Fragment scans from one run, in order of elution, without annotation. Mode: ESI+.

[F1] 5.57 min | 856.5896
856.579 (100), 671.495 (12), 769.466 (7), 207.998 (6), 579.520 (4), 71.062 (3), 649.532 (2), 798.562 (2), 853.824 (2), 184.070 (2), 577.534 (1), 761.527 (1), 711.483 (1), 73.077 (1), 689.494 (1), 448.348 (1), 385.264 (1), 839.588 (1), 776.594 (1), 649.516 (1), 754.538 (1), 59.062 (1)

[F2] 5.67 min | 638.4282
621.310 (100), 638.430 (58), 509.187 (20), 565.246 (16), 88.114 (9), 453.121 (5), 335.178 (5), 279.114 (4), 223.051 (3)

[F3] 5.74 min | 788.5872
730.538 (100), 603.531 (64), 184.073 (21), 602.524 (5), 601.518 (4)

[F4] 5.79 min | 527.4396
59.063 (100), 471.295 (47), 492.409 (34), 355.276 (14), 355.300 (14), 386.281 (5), 312.257 (5)

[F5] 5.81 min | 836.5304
651.534 (100), 836.542 (66), 695.504 (11)

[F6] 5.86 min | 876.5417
577.519 (100), 603.534 (68), 691.648 (28), 859.570 (21), 604.540 (21), 599.539 (20), 693.480 (16), 817.481 (15), 789.553 (14), 691.571 (7), 758.571 (7), 575.504 (6), 789.520 (6), 690.643 (5), 789.462 (5), 579.535 (4), 578.520 (4), 788.546 (4), 693.513 (4), 576.500 (4), 605.549 (3), 576.521 (3), 859.772 (3), 677.553 (3), 507.229 (3), 265.251 (3), 779.588 (3)

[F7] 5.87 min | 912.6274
727.564 (100), 854.567 (68), 184.072 (5)

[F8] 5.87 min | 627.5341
627.534 (100), 341.304 (14), 497.413 (14), 609.467 (6), 420.383 (2), 203.178 (1), 625.536 (1), 395.315 (1), 269.227 (1), 149.074 (1), 267.268 (1)

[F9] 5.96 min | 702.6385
184.073 (100), 446.298 (10), 185.077 (9), 684.563 (8), 685.556 (8), 282.286 (7), 561.489 (5), 308.302 (4), 685.438 (4), 339.289 (3), 561.514 (3), 280.262 (3)

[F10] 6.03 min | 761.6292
184.074 (100), 703.574 (70), 576.508 (49), 185.077 (14), 604.541 (10), 620.533 (9), 575.504 (5), 620.477 (3), 577.523 (3), 759.157 (3)

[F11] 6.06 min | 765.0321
623.503 (100), 624.508 (57), 765.032 (26), 603.532 (12), 337.274 (12), 706.535 (10), 707.535 (5), 579.527 (4), 184.072 (3)

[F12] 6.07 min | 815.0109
629.545 (100), 630.552 (23), 628.535 (13), 673.516 (10), 184.074 (8), 627.534 (7), 815.010 (6), 603.535 (5), 756.551 (4), 674.525 (4), 342.308 (4)

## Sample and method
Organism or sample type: Mus musculus
Study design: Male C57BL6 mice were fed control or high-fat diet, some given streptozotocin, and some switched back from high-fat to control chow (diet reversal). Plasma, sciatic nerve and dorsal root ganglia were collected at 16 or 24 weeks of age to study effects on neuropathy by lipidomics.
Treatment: control diet
Material: sciatic nerve
Strain: C57BL/6
Time: 24 weeks of age
Dataset: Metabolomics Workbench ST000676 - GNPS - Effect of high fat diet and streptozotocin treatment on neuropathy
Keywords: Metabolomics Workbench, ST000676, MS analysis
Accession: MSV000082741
